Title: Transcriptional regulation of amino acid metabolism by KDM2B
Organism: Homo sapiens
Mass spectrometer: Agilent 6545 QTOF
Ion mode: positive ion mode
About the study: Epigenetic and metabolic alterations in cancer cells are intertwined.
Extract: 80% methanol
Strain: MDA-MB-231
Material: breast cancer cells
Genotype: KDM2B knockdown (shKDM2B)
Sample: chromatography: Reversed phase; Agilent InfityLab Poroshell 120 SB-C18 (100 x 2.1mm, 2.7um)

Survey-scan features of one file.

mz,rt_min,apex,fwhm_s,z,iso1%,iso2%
239.2362,18.05,5.1e5,5,1,17,-
324.3249,18.05,4.9e5,6,-,-,-
431.2079,18.05,2.8e5,5,-,-,-
414.4295,18.05,2.4e5,4,-,-,-
143.9585,18.05,1.9e5,393,-,-,-
373.3100,18.05,1.6e5,4,-,-,-
760.5832,18.07,7.9e5,59,-,-,-
267.2672,18.07,5.5e5,137,-,-,-
788.6149,18.07,2.3e5,33,-,-,-
271.2258,18.07,2.2e5,45,-,-,-
326.3410,18.07,1.8e5,7,-,-,-
478.3886,18.08,1.2e6,40,-,-,-
441.4110,18.08,1.1e6,60,-,-,-
409.3845,18.08,7.5e5,73,-,-,-
509.3730,18.08,6.5e5,5,1,37,-
401.3806,18.08,4.6e5,45,1,25,-
413.4083,18.08,2.0e5,55,-,-,-
631.4959,18.08,1.8e5,49,-,-,-
796.7733,18.08,1.5e5,20,1,66,-
483.4160,18.08,1.4e5,9,-,-,-
476.4124,18.09,1.3e6,54,-,-,-
571.5289,18.09,1.2e6,32,1,45,13
454.4425,18.09,6.8e5,61,-,-,-
708.5948,18.09,6.5e5,33,1,61,-
902.8170,18.09,6.1e5,45,-,-,-
528.4680,18.09,5.4e5,48,-,-,-
810.7904,18.09,4.6e5,29,1,65,-
385.3480,18.09,4.1e5,73,-,-,-
928.8335,18.09,3.7e5,38,-,-,-
862.7526,18.09,3.4e5,43,1,72,32
600.4123,18.09,3.3e5,58,-,-,-
666.5335,18.09,3.2e5,63,-,-,-
467.4629,18.09,2.8e5,48,-,-,-
270.2783,18.09,2.7e5,5,-,-,-
914.8172,18.09,2.6e5,24,-,-,-
980.7964,18.09,2.2e5,38,1,90,57
556.5290,18.09,1.8e5,9,-,-,-
687.5577,18.09,1.8e5,47,1,56,-
229.0549,18.09,1.6e5,40,-,-,-
678.2533,18.09,1.6e5,6,-,-,-
549.4897,18.09,1.5e5,29,-,-,-
866.8511,18.09,1.5e5,36,1,75,-
191.1457,18.09,1.5e5,8,-,-,-
211.1796,18.09,1.4e5,20,-,-,-
408.3671,18.10,5.9e5,13,-,-,-
761.5875,18.10,3.7e5,47,-,-,-
94.0653,18.10,3.2e5,226,-,-,-
546.4786,18.10,3.2e5,49,-,-,-
599.5236,18.10,2.9e5,49,1,46,-
904.8208,18.10,2.0e5,29,-,-,-
639.5375,18.10,2.0e5,35,-,-,-
173.0282,18.10,1.9e5,29,-,-,-
689.5728,18.10,1.9e5,42,1,62,-
930.8389,18.10,1.5e5,22,-,-,-
706.6014,18.11,7.9e5,48,-,-,-
436.4316,18.11,6.5e5,56,1,39,-
135.0802,18.11,3.6e5,243,-,-,-
568.4990,18.11,3.0e5,49,-,-,-
437.2234,18.11,1.5e5,9,-,-,-
452.3933,18.12,1.1e6,13,1,28,-
628.1944,18.12,3.2e5,5,1,51,36
286.2730,18.12,1.6e5,6,-,-,-
144.1380,18.12,1.5e5,49,-,-,-
479.3922,18.14,5.0e5,27,1,22,-
269.2465,18.14,2.7e5,6,-,-,-
220.1818,18.14,1.5e5,19,-,-,-
545.4771,18.15,7.8e5,51,-,-,-
707.6043,18.15,4.5e5,49,-,-,-
383.3983,18.15,3.5e5,26,-,-,-
523.4201,18.15,3.1e5,6,1,33,-
550.6275,18.15,2.9e5,7,-,-,-
705.5853,18.15,2.3e5,33,-,-,-
628.4968,18.16,8.5e5,6,1,33,-
256.2629,18.16,3.2e5,15,-,-,-
315.3065,18.16,2.9e5,42,-,-,-
744.7065,18.16,1.7e5,52,-,-,-
468.3528,18.16,1.5e5,29,-,-,-
611.4705,18.16,1.5e5,4,-,-,-
527.4665,18.17,1.3e6,48,-,-,-
588.5564,18.17,1.1e6,63,1,43,-
349.2574,18.17,6.2e5,15,1,23,-
354.3355,18.17,6.2e5,5,1,26,-
561.4949,18.17,3.5e5,47,1,41,-
361.3121,18.17,3.1e5,82,-,-,-
365.2692,18.17,3.0e5,49,-,-,-
929.8381,18.17,2.9e5,39,-,-,-
548.4870,18.17,2.8e5,38,-,-,-
504.4425,18.17,2.6e5,36,-,-,-
439.2024,18.17,1.8e5,3,-,-,-
710.5960,18.17,1.7e5,40,-,-,-
107.0523,18.17,1.5e5,50,-,-,-
449.3773,18.17,1.4e5,51,-,-,-
405.2987,18.18,5.9e5,27,1,30,-
638.5349,18.18,4.1e5,52,-,-,-
205.1614,18.18,3.2e5,56,-,-,-
461.3608,18.18,2.2e5,34,-,-,-
734.6325,18.18,2.2e5,50,-,-,-
716.5519,18.18,2.0e5,6,-,-,-
903.8213,18.19,4.3e5,48,-,-,-
134.0351,18.21,2.2e5,103,-,-,-
231.2131,18.21,2.1e5,43,-,-,-
615.4550,18.21,1.8e5,10,2,51,-
117.1021,18.22,1.7e5,5,-,-,-
551.5509,18.22,1.6e5,27,-,-,-
637.4671,18.22,1.5e5,6,-,-,-
593.4412,18.23,1.8e5,10,2,68,-
442.4132,18.24,2.4e5,13,-,-,-
549.4130,18.24,1.6e5,6,2,56,-
590.5580,18.24,1.4e5,45,-,-,-
290.1586,18.24,1.4e5,107,-,-,-
483.3466,18.25,2.1e5,4,-,-,-
735.6345,18.25,1.4e5,38,1,53,-
311.2933,18.25,1.4e5,20,-,-,-
364.2764,18.26,1.0e6,49,-,-,-
332.2509,18.26,4.3e5,15,-,-,-
388.3409,18.26,2.2e5,8,-,-,-
407.2781,18.28,1.4e5,3,-,-,-
489.3122,18.29,2.3e5,6,1,29,-
403.2498,18.30,8.3e5,8,1,22,-
482.3226,18.30,3.8e5,4,-,-,-
459.3008,18.30,3.4e5,6,1,31,-
412.2492,18.30,1.9e5,6,-,-,-
401.3404,18.31,8.1e5,6,1,26,-
522.4362,18.31,3.5e5,30,-,-,-
355.2515,18.31,3.1e5,8,-,-,-
658.5241,18.31,2.7e5,13,1,47,-
369.2299,18.31,1.8e5,6,-,-,-
632.5616,18.31,1.7e5,10,1,44,-
435.3361,18.31,1.7e5,6,-,-,-
369.3502,18.32,5.4e5,14,1,32,-
297.2775,18.35,5.0e5,5,1,19,-
270.2782,18.37,4.4e5,5,-,-,-
283.2627,18.38,1.2e6,6,1,20,-
300.2887,18.38,4.1e5,6,-,-,-
328.3196,18.38,2.3e5,5,1,28,-
83.0607,18.39,1.6e5,42,-,-,-
401.3804,18.40,1.9e5,6,-,-,-
532.4390,18.43,2.0e5,22,-,-,-
547.3976,18.44,1.9e5,15,-,-,-
308.2939,18.47,3.6e5,6,1,23,-
144.9803,18.49,2.2e5,33,-,-,-
177.0065,18.51,8.6e5,33,-,-,-
167.9823,18.51,1.4e5,79,-,-,-
117.1021,18.52,2.0e5,13,-,-,-
125.9860,18.53,5.8e5,35,-,-,-
262.9150,18.53,2.6e5,56,-,-,-
153.0048,18.54,5.4e5,48,-,-,-
524.3700,18.54,3.2e5,10,1,29,-
138.9828,18.54,2.4e5,24,-,-,-
209.0328,18.54,1.7e5,31,-,-,-
199.0104,18.56,6.6e5,203,-,-,-
374.3259,18.56,3.7e5,7,-,-,-
213.1840,18.56,2.2e5,11,-,-,-
246.9431,18.56,1.6e5,29,-,-,-
120.9792,18.57,1.0e6,206,-,-,-
103.0067,18.57,5.9e5,35,-,-,-
162.0056,18.57,1.6e5,146,-,-,-
84.9601,18.58,8.5e5,44,-,-,-
150.0150,18.59,6.3e5,38,-,-,-
190.0379,18.60,2.5e5,31,-,-,-
278.9694,18.60,1.8e5,26,-,-,-
168.9796,18.67,7.7e5,221,-,-,-
112.9997,18.72,1.7e5,48,-,-,-
172.9782,18.73,7.7e5,28,-,-,-
174.9749,18.75,4.8e5,28,-,-,-
294.9411,18.79,2.3e5,38,-,-,-
195.0172,18.79,1.9e5,77,-,-,-
141.0497,18.80,2.7e5,28,-,-,-
131.9610,18.86,3.6e5,69,-,-,-
129.1384,18.86,1.5e5,17,-,-,-
117.9820,18.87,1.6e5,34,-,-,-
126.9813,18.88,5.2e5,26,-,-,-
131.1539,18.89,7.6e5,22,-,-,-
136.0615,18.89,3.6e5,1202,-,-,-
123.9824,18.90,1.5e5,210,-,-,-
218.1645,18.91,1.9e5,35,-,-,-
146.9735,18.91,1.4e5,53,-,-,-
98.9844,18.93,1.5e6,75,-,-,-
139.0540,18.94,4.2e5,33,-,-,-
121.9870,18.94,3.4e5,235,-,-,-
171.9784,18.94,3.2e5,33,-,-,-
117.1021,18.94,2.8e5,21,-,-,-
128.9793,18.94,2.4e5,33,-,-,-
143.1538,18.95,3.5e5,28,-,-,-
399.1287,18.98,3.4e5,22,-,-,-
117.1385,18.98,2.9e5,11,-,-,-
205.9870,18.99,8.4e5,60,-,-,-
398.8775,18.99,2.8e5,21,2,67,-
127.9790,19.01,7.5e5,84,-,-,-
160.9895,19.02,5.8e5,47,-,-,-
322.9504,19.02,1.5e5,29,-,-,-
192.0079,19.03,8.7e5,43,-,-,-
191.1535,19.04,1.1e6,34,-,-,-
592.9395,19.10,2.0e5,40,-,-,-
239.9917,19.10,1.7e5,44,-,-,-
192.1569,19.10,1.7e5,32,-,-,-
145.1693,19.12,2.8e5,33,-,-,-
177.1378,19.13,6.9e5,33,-,-,-
278.8874,19.13,1.9e5,43,-,-,-
154.9552,19.14,7.8e5,76,-,-,-
125.0387,19.14,4.8e5,75,-,-,-
310.9135,19.14,2.6e5,36,1,12,-
152.0082,19.14,2.1e5,73,-,-,-
153.0332,19.16,2.7e5,51,-,-,-
123.0552,19.21,1.2e6,282,-,-,-
182.0228,19.21,9.8e5,34,-,-,-
171.9889,19.21,2.2e5,12,-,-,-
156.9522,19.22,2.7e5,61,-,-,-
295.9272,19.26,3.1e5,36,-,-,-
130.9625,19.26,2.6e5,8,-,-,-
232.1798,19.27,9.1e5,32,1,16,-
213.1589,19.31,1.6e5,269,-,-,-
145.9894,19.32,2.4e5,114,-,-,-
464.3719,19.33,4.7e5,97,1,31,-
114.0661,19.33,2.8e5,8,-,-,-
149.9970,19.34,3.5e5,52,-,-,-
128.1067,19.37,3.4e5,8,-,-,-
119.9866,19.39,2.6e5,77,-,-,-
294.9188,19.41,7.7e5,50,-,-,-
114.0548,19.42,2.7e5,6,-,-,-
205.0024,19.60,4.1e5,98,-,-,-
309.9061,19.60,2.1e5,62,-,-,-
197.0055,19.62,3.3e5,34,-,-,-
272.9163,19.62,1.4e5,56,-,-,-
187.9703,19.63,1.6e5,67,-,-,-
194.0069,19.64,5.7e5,70,-,-,-
185.9734,19.64,4.9e5,68,-,-,-
172.0319,19.75,4.6e5,61,-,-,-
171.0331,19.76,5.3e5,49,-,-,-
161.9808,19.85,6.3e5,109,-,-,-
128.1067,19.88,3.4e5,13,-,-,-
280.9034,19.88,2.2e5,70,-,-,-
271.9081,19.91,1.5e5,67,-,-,-
168.0073,19.93,3.0e5,62,-,-,-
308.8981,19.93,3.0e5,73,-,-,-
131.9610,20.12,1.9e5,36,-,-,-
179.9914,20.18,1.5e5,112,-,-,-
145.0491,20.20,4.5e5,526,-,-,-
114.0661,20.20,2.8e5,27,-,-,-
91.0392,20.33,1.9e5,51,-,-,-
131.9498,20.49,1.5e5,6,-,-,-
114.0912,20.56,2.4e5,9,-,-,-
162.9683,20.99,1.7e5,7,-,-,-
162.9911,21.04,1.7e5,14,-,-,-
114.0913,21.23,2.6e5,33,-,-,-
162.9684,21.24,1.8e5,27,-,-,-
182.9843,21.25,1.4e5,232,-,-,-
114.0913,21.63,2.5e5,25,-,-,-
162.9913,21.66,1.6e5,4,-,-,-
436.4323,21.71,3.3e5,230,-,-,-
162.9684,21.71,1.5e5,6,-,-,-
162.9686,21.91,1.5e5,5,-,-,-
136.0213,22.14,3.0e5,6,-,-,-
113.0598,22.19,1.4e5,104,-,-,-
172.9766,22.80,8.5e5,9,-,-,-
173.0282,22.84,8.2e5,4,-,-,-
172.9764,22.90,8.2e5,3,-,-,-
173.0283,22.96,8.2e5,11,-,-,-
113.0598,23.67,1.4e5,30,-,-,-
148.9760,23.89,2.1e5,9,-,-,-
136.9529,24.26,3.5e5,6,-,-,-
149.0119,24.31,2.3e5,7,-,-,-
136.9894,24.33,3.6e5,20,-,-,-
148.9760,24.35,2.0e5,13,-,-,-
136.9529,24.52,3.6e5,16,-,-,-
148.9760,24.78,2.1e5,27,-,-,-
148.9759,25.08,2.1e5,10,-,-,-
149.0119,25.18,2.2e5,9,-,-,-
136.9529,25.29,3.6e5,32,-,-,-
148.9759,25.29,2.2e5,30,-,-,-
136.9529,25.63,3.5e5,4,-,-,-
149.0119,25.73,2.3e5,5,-,-,-
136.9894,25.77,3.6e5,23,-,-,-
148.9760,25.87,2.0e5,10,-,-,-
149.0119,25.96,2.3e5,4,-,-,-
149.0119,26.53,2.3e5,14,-,-,-
136.9529,26.95,3.5e5,12,-,-,-
136.9529,27.29,3.4e5,19,-,-,-
148.9759,27.35,2.2e5,49,-,-,-
113.0598,27.35,1.5e5,137,-,-,-
136.9894,27.52,3.4e5,5,-,-,-
136.9529,27.57,3.2e5,4,-,-,-
148.9758,27.79,2.1e5,20,-,-,-
149.0119,27.87,2.2e5,7,-,-,-
158.0960,28.50,3.4e5,17,-,-,-
136.0213,28.52,4.0e5,14,-,-,-
136.9529,28.59,3.4e5,123,-,-,-
113.0598,28.78,1.4e5,39,-,-,-
144.9972,28.96,2.2e5,23,-,-,-
148.9758,29.22,2.2e5,73,-,-,-
149.0119,29.40,2.4e5,7,-,-,-
144.9970,29.85,2.2e5,7,-,-,-
